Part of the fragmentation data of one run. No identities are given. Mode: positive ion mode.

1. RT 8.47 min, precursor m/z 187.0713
# m/e	Int.
86.0596	1.00
87.0441	0.05
95.0599	0.06
96.0684	0.04
97.0757	0.05
123.0561	0.04
125.0713	0.05
141.0654	0.13
146.0818	0.06
169.0598	0.08
187.0714	0.12

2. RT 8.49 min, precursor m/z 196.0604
# m/e	Int.
65.0388	0.31
98.9840	0.08
100.0755	0.07
111.0443	0.05
121.0281	1.00
151.0607	0.07

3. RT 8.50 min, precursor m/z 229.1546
# m/e	Int.
58.0653	0.09
60.0812	0.05
68.0497	0.03
70.0651	0.67
96.0811	0.08
114.0553	0.04
124.0750	0.03
142.0867	0.32
229.1534	1.00

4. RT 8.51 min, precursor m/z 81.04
# m/e	Int.
53.9978	0.34
54.0343	1.00

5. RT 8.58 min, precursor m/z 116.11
# m/e	Int.
70.0649	0.04
84.0810	0.33
98.0961	0.88
99.1046	0.61
116.1067	1.00

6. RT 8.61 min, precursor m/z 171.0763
# m/e	Int.
68.0498	0.06
81.0448	0.04
95.0602	0.45
96.0685	0.84
97.0758	0.18
125.0707	0.46
125.1077	0.11
171.0753	1.00

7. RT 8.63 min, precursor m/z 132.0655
# m/e	Int.
55.0184	0.21
58.0651	0.07
60.0448	0.07
72.0445	1.00
86.0597	0.07
90.0548	0.68
114.0551	0.75

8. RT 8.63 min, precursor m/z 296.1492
# m/e	Int.
60.0811	0.10
85.0287	1.00
107.0489	0.31
237.0751	0.11
296.1489	0.37

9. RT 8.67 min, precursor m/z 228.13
# m/e	Int.
70.0655	0.04
86.0710	0.04
114.0667	1.00
115.0624	0.11
115.0695	0.83

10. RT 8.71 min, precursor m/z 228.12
# m/e	Int.
114.0658	1.00
115.0624	0.14
115.0695	0.79

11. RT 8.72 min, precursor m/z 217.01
# m/e	Int.
62.9294	0.47
70.0650	0.07
112.0510	0.06
122.9616	0.13
123.9819	0.07
130.0657	0.06
193.9982	1.00

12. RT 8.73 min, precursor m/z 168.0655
# m/e	Int.
67.0540	0.05
94.0650	0.08
95.0604	0.06
96.0444	0.06
108.0444	0.19
109.0515	0.04
112.0389	0.10
122.0603	1.00
123.0680	0.08
126.0544	0.12
140.0701	0.15
150.0552	0.95
168.0659	0.55

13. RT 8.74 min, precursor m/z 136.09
# m/e	Int.
68.0497	0.04
95.0602	1.00
119.0350	0.04

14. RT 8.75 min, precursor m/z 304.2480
# m/e	Int.
53.0025	0.07
55.0544	0.12
69.0700	0.83
111.1164	1.00
199.1686	0.10

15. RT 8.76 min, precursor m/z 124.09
# m/e	Int.
55.8996	0.03
55.9671	0.03
83.0600	0.17
96.0443	0.07
124.0868	1.00

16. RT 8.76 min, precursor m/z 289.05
# m/e	Int.
62.9294	0.51
112.0510	0.06
114.0657	0.08
122.9613	0.14
123.9822	0.11
193.9979	1.00
217.0133	0.12
289.0472	0.61

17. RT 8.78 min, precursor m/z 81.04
# m/e	Int.
53.9977	0.31
54.0343	1.00

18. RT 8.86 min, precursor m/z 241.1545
# m/e	Int.
58.0653	0.31
70.0652	0.06
84.0805	0.14
98.0962	0.02
128.1072	0.03
196.0966	0.05
241.1536	1.00

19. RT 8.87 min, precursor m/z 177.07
# m/e	Int.
112.0398	0.17
136.0484	1.00
177.0666	0.61

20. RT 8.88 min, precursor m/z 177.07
# m/e	Int.
112.0398	0.15
136.0483	1.00
177.0665	0.45

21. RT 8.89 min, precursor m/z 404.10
# m/e	Int.
64.9274	0.46
111.9634	0.04
114.0658	0.05
124.9593	0.17
125.9803	0.07
161.8363	0.04
195.9974	1.00
219.0138	0.07
291.0442	1.00
370.7408	0.05

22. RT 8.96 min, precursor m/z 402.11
# m/e	Int.
62.9294	0.37
122.9617	0.18
123.9819	0.07
193.9981	0.96
217.0137	0.14
289.0476	1.00

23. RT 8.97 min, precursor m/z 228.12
# m/e	Int.
86.0712	0.04
114.0658	1.00
115.0625	0.15
115.0695	0.77

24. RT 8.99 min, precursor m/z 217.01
# m/e	Int.
62.9291	0.44
122.9618	0.13
123.9820	0.07
175.9871	0.04
193.9985	1.00

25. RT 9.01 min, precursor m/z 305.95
# m/e	Int.
62.9295	0.63
114.0658	0.16
122.9617	0.22
123.9820	0.06
187.8829	0.50
188.0348	0.04
193.9986	1.00
217.0141	0.14
265.0716	0.07
282.9299	0.96
305.9473	0.21

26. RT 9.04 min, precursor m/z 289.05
# m/e	Int.
62.9294	0.49
112.0499	0.06
114.0659	0.07
122.9617	0.17
123.9819	0.09
175.9867	0.04
193.9983	1.00
217.0142	0.14
289.0479	0.62

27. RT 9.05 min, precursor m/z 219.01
# m/e	Int.
64.9275	0.48
112.0510	0.05
124.9592	0.14
125.9801	0.06
195.9969	1.00
219.0134	0.17

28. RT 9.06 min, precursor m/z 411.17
# m/e	Int.
153.0415	0.10
166.0727	1.00
167.0556	0.20

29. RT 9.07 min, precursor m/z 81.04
# m/e	Int.
53.9977	0.33
54.0342	1.00

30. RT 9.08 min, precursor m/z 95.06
# m/e	Int.
53.9978	1.00
54.0343	0.68
68.0496	0.13
95.0600	0.52

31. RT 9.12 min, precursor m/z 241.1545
# m/e	Int.
58.0653	0.34
70.0650	0.05
84.0804	0.15
98.0961	0.02
128.1071	0.03
196.0963	0.06
241.1533	1.00

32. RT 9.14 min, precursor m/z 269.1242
# m/e	Int.
55.0180	0.05
72.0446	0.15
83.0601	0.18
93.0445	0.13
95.0603	0.05
110.0718	1.00
114.0554	0.06
156.0759	0.47
223.1188	0.07
269.1243	0.13

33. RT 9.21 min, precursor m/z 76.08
# m/e	Int.
58.0655	1.00
59.0730	0.55

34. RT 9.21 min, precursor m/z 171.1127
# m/e	Int.
57.0575	0.12
72.0446	0.05
84.0812	0.08
108.0807	0.07
125.1077	1.00
171.1134	0.66

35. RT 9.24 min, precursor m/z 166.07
# m/e	Int.
91.0543	0.04
93.0700	0.05
103.0546	0.32
120.0802	1.00
166.0730	0.23

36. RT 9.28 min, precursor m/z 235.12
# m/e	Int.
58.0651	0.11
62.9293	0.14
114.0667	1.00
122.0639	0.11
187.8830	0.27
210.8998	0.08
211.9026	0.04

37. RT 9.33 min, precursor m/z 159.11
# m/e	Int.
70.0650	1.00
113.0590	0.07
159.1112	0.14

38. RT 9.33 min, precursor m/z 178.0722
# m/e	Int.
55.0295	0.04
94.0400	0.06
110.0345	0.12
119.0349	0.10
137.0456	1.00

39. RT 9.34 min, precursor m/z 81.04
# m/e	Int.
53.9977	0.33
54.0343	1.00

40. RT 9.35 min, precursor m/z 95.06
# m/e	Int.
53.9978	0.86
54.0343	0.64
68.0498	0.19
95.0601	1.00

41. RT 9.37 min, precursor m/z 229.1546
# m/e	Int.
58.0652	0.10
60.0811	0.07
70.0651	0.69
96.0811	0.07
114.0553	0.05
142.0866	0.31
229.1533	1.00

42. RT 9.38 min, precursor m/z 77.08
# m/e	Int.
59.0689	1.00
60.0767	0.65
77.0789	0.32

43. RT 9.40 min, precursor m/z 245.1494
# m/e	Int.
58.0653	0.17
59.0733	0.03
60.0811	0.08
70.0651	0.49
100.0755	0.08
114.0554	0.07
140.0697	0.03
245.1485	1.00

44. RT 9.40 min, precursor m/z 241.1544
# m/e	Int.
58.0652	0.31
70.0651	0.06
84.0811	0.15
98.0960	0.02
125.1077	0.02
128.1073	0.04
144.1013	0.02
171.1114	0.02
196.0964	0.08
241.1532	1.00

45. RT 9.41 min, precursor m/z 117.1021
# m/e	Int.
58.0655	1.00
59.0731	0.57
76.0760	0.95

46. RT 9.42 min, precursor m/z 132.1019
# m/e	Int.
58.0653	0.66
59.0732	0.29
86.0962	0.10
132.1026	1.00

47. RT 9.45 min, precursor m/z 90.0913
# m/e	Int.
70.0649	0.12
72.0805	1.00
90.0912	0.50

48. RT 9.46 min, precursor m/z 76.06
# m/e	Int.
58.0654	1.00
59.0730	0.61

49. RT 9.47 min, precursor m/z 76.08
# m/e	Int.
58.0655	1.00
59.0731	0.65

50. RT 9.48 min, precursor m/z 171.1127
# m/e	Int.
56.0498	0.04
57.0575	0.09
84.0446	0.40
84.0812	0.09
108.0807	0.09
125.1078	1.00
130.0503	0.22
171.1135	0.78

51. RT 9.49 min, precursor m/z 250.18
# m/e	Int.
58.0656	1.00
114.0657	0.86
250.1802	0.10

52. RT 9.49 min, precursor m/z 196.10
# m/e	Int.
55.0545	0.53
59.0496	0.14
83.0492	0.10
96.0444	1.00
101.0599	0.27
121.0282	0.17
121.0392	0.09
196.0962	0.89

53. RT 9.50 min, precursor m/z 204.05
# m/e	Int.
60.0810	0.12
85.0286	1.00
145.0493	0.10

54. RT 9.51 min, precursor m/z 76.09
# m/e	Int.
58.0655	1.00
59.0730	0.61

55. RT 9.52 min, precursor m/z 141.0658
# m/e	Int.
68.0498	0.08
81.0448	1.00
95.0602	0.43
97.0476	0.04
99.0551	0.04
123.0548	0.90
141.0651	0.17

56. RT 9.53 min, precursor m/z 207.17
# m/e	Int.
57.0700	0.05
58.0656	0.24
59.0731	0.15
87.0326	0.04
89.0596	0.17
120.0802	0.04
132.1024	1.00

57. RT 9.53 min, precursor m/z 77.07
# m/e	Int.
59.0625	0.13
59.0689	1.00
60.0767	0.69

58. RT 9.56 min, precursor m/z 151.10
# m/e	Int.
58.0656	0.32
59.0731	0.28
76.0759	1.00

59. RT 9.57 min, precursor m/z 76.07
# m/e	Int.
58.0655	1.00
59.0730	0.58

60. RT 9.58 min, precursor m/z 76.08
# m/e	Int.
58.0655	1.00
59.0730	0.61

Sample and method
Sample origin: Homo sapiens
Instrument: Q Exactive
Preparation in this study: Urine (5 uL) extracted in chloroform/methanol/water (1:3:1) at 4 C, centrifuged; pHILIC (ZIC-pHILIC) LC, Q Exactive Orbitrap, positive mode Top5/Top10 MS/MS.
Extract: chloroform/methanol/water (1:3:1)
Material: urine
Smoking: ExSmoker
Clinical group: resistant hypertension patients
Method: pHILIC, Q Exactive, positive mode MS/MS
Study: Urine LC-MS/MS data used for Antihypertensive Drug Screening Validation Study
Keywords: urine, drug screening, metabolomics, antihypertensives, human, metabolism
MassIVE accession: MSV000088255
